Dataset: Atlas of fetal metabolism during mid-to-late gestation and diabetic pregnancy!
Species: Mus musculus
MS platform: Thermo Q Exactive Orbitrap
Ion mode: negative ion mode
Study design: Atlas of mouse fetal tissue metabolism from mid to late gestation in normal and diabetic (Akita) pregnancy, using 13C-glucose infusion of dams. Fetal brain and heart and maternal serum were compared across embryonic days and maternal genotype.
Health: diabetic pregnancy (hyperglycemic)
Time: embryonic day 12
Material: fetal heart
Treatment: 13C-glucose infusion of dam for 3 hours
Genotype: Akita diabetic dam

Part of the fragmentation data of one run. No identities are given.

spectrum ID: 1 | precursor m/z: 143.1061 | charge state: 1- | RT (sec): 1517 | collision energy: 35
peak_mz;rel. int.
76.0518;42
78.9986;82
99.0434;221
105.8992;57
143.1061;999
END

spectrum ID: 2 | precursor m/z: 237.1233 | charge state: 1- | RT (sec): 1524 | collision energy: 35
peak_mz;rel. int.
63.9706;8
79.9557;8
137.0705;10
150.1273;12
166.0527;312
193.1331;140
237.1232;999
END

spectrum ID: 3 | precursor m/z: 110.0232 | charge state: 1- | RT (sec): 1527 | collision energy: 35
peak_mz;rel. int.
56.1937;797
57.2110;875
71.2874;999
71.4887;943
82.2330;866
90.3541;905
END

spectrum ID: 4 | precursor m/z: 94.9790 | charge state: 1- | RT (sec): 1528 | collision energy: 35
peak_mz;rel. int.
76.9684;999
94.9789;774
END

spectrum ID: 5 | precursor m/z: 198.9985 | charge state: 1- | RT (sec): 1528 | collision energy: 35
peak_mz;rel. int.
58.9923;198
68.9942;271
69.9899;15
92.9753;13
128.9573;16
128.9952;999
146.1623;15
146.9858;138
155.1068;17
166.0262;13
180.9424;23
181.1334;19
184.1290;15
END

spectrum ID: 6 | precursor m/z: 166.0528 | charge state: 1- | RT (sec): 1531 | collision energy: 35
peak_mz;rel. int.
68.9942;44
79.9557;362
80.9636;30
122.9660;10
166.0527;999
END

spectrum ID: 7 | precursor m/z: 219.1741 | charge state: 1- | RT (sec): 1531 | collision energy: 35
peak_mz;rel. int.
219.0777;8
219.1142;11
219.1394;13
219.1742;999
219.2190;10
219.2582;13
END

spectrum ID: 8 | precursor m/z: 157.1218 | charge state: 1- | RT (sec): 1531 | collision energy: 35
peak_mz;rel. int.
51.0015;19
68.0319;18
85.8753;18
90.9695;56
113.0592;110
157.1218;999
END

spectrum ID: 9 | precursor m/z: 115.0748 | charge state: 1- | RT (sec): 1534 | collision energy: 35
peak_mz;rel. int.
59.0124;58
68.9942;101
71.0123;999
71.0487;120
115.0749;619
END

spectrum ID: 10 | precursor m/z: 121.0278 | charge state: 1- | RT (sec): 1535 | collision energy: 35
peak_mz;rel. int.
52.9861;20
93.0331;100
94.9914;56
108.0198;32
121.0279;999
END

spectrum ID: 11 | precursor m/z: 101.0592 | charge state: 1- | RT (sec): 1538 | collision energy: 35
peak_mz;rel. int.
56.9943;999
58.0283;18
60.9916;669
61.9868;47
73.0278;20
99.0412;71
101.0592;996
END

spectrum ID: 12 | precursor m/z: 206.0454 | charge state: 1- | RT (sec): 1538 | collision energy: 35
peak_mz;rel. int.
78.9467;11
79.9556;70
105.0355;11
165.9922;16
166.0321;14
166.0527;999
166.1057;12
END

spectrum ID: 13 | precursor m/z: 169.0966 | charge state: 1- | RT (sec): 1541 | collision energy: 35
peak_mz;rel. int.
66.0336;13
71.0121;67
140.0696;18
142.1216;22
169.0965;999
END

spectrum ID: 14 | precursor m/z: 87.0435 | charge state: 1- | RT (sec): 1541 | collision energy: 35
peak_mz;rel. int.
50.9286;16
51.9593;20
52.9451;21
58.9631;21
68.9251;21
70.0797;25
71.9700;23
76.0828;25
79.1115;24
87.0435;999
END

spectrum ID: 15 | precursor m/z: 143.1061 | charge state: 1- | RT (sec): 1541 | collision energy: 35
peak_mz;rel. int.
78.9984;110
99.0434;219
143.1060;999
END

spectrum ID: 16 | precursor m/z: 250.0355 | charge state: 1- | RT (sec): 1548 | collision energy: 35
peak_mz;rel. int.
79.9557;37
137.0224;14
165.9995;13
166.0527;999
167.0454;10
206.0449;18
246.2762;10
END

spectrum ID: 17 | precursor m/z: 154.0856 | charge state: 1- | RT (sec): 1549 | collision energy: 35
peak_mz;rel. int.
50.0370;48
85.0027;120
119.1062;64
127.0246;232
128.9554;67
141.0871;61
149.9034;59
154.0858;999
END

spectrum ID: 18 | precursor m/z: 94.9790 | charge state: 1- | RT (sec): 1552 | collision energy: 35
peak_mz;rel. int.
76.9482;15
76.9684;999
94.9790;779
END

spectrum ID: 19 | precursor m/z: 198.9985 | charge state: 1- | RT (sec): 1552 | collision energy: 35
peak_mz;rel. int.
58.9923;181
68.9942;269
73.0575;12
128.9952;999
129.0337;19
130.9911;33
135.1721;17
146.9857;133
180.9409;16
181.1334;19
END

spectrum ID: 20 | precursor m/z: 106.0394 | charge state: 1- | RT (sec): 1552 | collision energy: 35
peak_mz;rel. int.
51.0917;395
63.1108;437
66.1982;445
68.7566;400
73.8023;456
76.3605;473
78.2381;470
106.0391;999
END

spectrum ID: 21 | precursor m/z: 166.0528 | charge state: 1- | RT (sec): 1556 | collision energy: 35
peak_mz;rel. int.
68.9942;47
79.9557;364
79.9769;5
80.9636;32
122.9659;11
166.0527;999
END

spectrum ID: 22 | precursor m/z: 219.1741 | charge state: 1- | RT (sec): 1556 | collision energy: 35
peak_mz;rel. int.
219.0833;11
219.1147;11
219.1742;999
219.2536;9
END

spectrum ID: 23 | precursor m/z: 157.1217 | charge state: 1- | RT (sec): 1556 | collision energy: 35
peak_mz;rel. int.
85.9584;19
90.9698;74
113.0593;123
157.1219;999
END

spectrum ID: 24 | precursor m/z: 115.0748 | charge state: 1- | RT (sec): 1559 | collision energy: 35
peak_mz;rel. int.
68.9942;122
71.0123;999
71.0486;140
115.0749;555
END

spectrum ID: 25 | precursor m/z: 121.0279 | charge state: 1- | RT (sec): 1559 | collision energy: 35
peak_mz;rel. int.
79.9554;38
93.0330;152
94.9914;48
121.0278;999
END

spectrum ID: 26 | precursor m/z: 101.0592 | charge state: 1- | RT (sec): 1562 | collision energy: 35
peak_mz;rel. int.
51.0565;19
56.9943;921
58.0282;21
60.9916;539
61.9868;40
73.0282;24
99.0407;91
101.0592;999
END

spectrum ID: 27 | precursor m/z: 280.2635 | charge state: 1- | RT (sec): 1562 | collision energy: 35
peak_mz;rel. int.
58.0284;668
85.9820;223
127.9860;221
280.2629;999
END

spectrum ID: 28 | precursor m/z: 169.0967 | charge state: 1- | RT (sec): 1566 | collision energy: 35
peak_mz;rel. int.
61.0310;15
71.0122;77
79.8884;17
116.1256;21
125.0954;48
142.1224;29
169.0966;999
END

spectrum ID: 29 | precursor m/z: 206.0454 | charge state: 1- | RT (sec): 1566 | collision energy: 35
peak_mz;rel. int.
56.9942;13
72.0879;11
79.9556;77
165.9971;14
166.0527;999
188.9376;19
END

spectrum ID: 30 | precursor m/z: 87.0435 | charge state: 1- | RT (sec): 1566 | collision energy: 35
peak_mz;rel. int.
53.2408;31
62.2234;28
68.9502;37
69.3500;37
74.2269;31
79.6556;36
87.0436;999
END

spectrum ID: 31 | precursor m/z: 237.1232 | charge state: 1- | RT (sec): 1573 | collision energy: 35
peak_mz;rel. int.
64.0292;10
76.0675;10
79.9559;21
87.0743;9
99.0504;10
102.9778;10
112.0447;10
166.0527;427
184.0320;10
193.1330;168
237.1232;999
END

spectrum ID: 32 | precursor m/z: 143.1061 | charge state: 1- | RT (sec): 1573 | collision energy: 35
peak_mz;rel. int.
78.9981;86
98.1163;47
99.0435;158
143.1060;999
END

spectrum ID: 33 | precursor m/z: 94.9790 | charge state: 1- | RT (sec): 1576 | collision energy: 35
peak_mz;rel. int.
76.9684;999
94.9790;791
END

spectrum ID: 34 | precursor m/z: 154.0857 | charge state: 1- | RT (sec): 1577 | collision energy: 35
peak_mz;rel. int.
55.9684;61
56.9631;50
85.0027;71
111.0434;82
119.1370;62
127.0246;210
154.0860;999
END

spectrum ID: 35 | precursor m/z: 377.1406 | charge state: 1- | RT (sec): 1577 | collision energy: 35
peak_mz;rel. int.
50.0047;16
79.9559;39
142.8754;28
166.0528;999
END

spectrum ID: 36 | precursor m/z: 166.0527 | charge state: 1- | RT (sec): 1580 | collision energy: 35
peak_mz;rel. int.
60.9912;5
68.9942;53
79.9557;390
80.9636;28
122.9659;13
166.0527;999
END

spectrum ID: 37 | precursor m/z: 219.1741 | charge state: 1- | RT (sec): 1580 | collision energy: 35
peak_mz;rel. int.
219.0956;9
219.1136;12
219.1395;9
219.1742;999
219.2121;5
219.2182;10
219.2642;11
END

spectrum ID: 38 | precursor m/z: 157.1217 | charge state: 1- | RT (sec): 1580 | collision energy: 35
peak_mz;rel. int.
90.9698;88
102.8554;21
113.0594;124
126.8426;20
157.1219;999
END

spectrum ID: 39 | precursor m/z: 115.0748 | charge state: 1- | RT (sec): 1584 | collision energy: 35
peak_mz;rel. int.
59.0124;44
68.9942;55
71.0123;999
71.0487;96
115.0748;491
END

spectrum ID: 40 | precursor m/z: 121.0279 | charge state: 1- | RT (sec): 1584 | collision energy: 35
peak_mz;rel. int.
93.0329;134
94.9914;52
121.0279;999
END

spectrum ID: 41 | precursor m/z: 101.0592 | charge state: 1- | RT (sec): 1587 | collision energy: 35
peak_mz;rel. int.
56.9943;961
60.9916;662
61.9868;39
73.0280;26
99.0410;55
101.0591;999
END

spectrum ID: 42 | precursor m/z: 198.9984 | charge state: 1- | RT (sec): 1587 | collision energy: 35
peak_mz;rel. int.
51.9490;10
58.9924;208
61.9052;13
68.9942;259
128.9564;19
128.9952;999
129.0386;16
129.9985;18
130.9907;31
140.8702;16
146.9861;105
180.9421;19
END

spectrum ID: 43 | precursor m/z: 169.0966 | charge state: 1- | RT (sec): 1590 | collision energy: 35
peak_mz;rel. int.
66.0333;36
71.0122;81
81.9512;24
126.8953;18
140.0699;22
169.0966;999
END

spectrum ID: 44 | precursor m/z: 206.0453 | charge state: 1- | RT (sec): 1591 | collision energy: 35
peak_mz;rel. int.
79.9556;65
166.0527;999
166.1132;13
167.0552;12
END

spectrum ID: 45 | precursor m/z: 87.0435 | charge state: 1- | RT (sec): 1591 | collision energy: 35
peak_mz;rel. int.
59.4857;37
87.0436;999
END

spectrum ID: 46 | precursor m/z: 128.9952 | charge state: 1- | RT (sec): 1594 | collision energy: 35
peak_mz;rel. int.
56.0763;27
58.9923;892
59.0125;32
61.9390;29
68.9941;819
85.0279;85
128.9952;999
END

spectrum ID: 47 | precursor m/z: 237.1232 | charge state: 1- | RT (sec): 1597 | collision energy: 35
peak_mz;rel. int.
59.0122;8
69.8777;8
71.0295;8
79.9556;17
150.1280;10
166.0527;382
184.7889;10
193.1334;127
237.1232;999
END

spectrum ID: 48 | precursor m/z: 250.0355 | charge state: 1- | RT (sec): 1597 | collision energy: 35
peak_mz;rel. int.
79.9557;26
165.9938;10
166.0232;13
166.0296;16
166.0528;999
166.1052;12
206.0449;11
END

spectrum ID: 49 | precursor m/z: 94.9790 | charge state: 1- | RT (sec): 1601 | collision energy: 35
peak_mz;rel. int.
76.9684;999
94.9790;792
END

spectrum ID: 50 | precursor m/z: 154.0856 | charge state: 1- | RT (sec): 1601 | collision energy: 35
peak_mz;rel. int.
85.0026;156
117.8662;71
127.0244;252
154.0856;999
END

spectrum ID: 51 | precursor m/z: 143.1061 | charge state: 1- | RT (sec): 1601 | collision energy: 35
peak_mz;rel. int.
78.9987;148
99.0435;232
143.1062;999
END
